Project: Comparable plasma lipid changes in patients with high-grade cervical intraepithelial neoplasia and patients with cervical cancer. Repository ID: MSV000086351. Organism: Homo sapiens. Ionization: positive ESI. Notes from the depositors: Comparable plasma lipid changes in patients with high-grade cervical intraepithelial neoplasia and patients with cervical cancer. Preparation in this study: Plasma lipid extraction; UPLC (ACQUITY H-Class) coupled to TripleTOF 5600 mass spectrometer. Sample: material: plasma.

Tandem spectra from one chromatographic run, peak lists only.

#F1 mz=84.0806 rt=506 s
peakList = [(84.058, 8), (84.077, 57), (84.082, 100)]

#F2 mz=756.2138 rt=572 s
peakList = [(184.065, 100), (367.310, 50), (701.522, 50), (706.605, 50), (730.587, 50), (732.532, 50), (751.560, 50)]

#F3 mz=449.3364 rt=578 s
peakList = [(59.065, 22), (449.333, 95), (449.342, 100)]

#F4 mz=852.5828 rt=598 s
peakList = [(794.571, 22), (794.583, 44), (794.595, 77), (852.577, 94), (852.585, 100)]

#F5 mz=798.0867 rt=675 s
peakList = [(786.586, 40), (786.605, 37), (787.576, 57), (787.588, 100), (787.600, 60), (787.612, 60), (798.079, 79)]

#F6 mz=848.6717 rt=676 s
peakList = [(786.594, 55), (790.605, 86), (790.637, 50), (848.666, 100)]

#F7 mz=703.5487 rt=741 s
peakList = [(59.064, 3), (703.540, 48), (703.547, 100), (703.559, 74)]

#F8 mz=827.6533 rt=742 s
peakList = [(184.070, 4), (771.609, 4), (771.624, 12), (827.663, 100)]

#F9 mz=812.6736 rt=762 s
peakList = [(185.070, 9), (812.663, 96), (812.679, 100)]

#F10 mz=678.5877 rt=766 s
peakList = [(59.060, 10), (59.066, 31), (678.584, 100), (678.592, 79)]

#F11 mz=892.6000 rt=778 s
peakList = [(788.600, 8), (810.582, 8), (892.599, 86), (892.612, 100)]

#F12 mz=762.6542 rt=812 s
peakList = [(184.066, 6), (184.080, 6), (762.662, 100)]
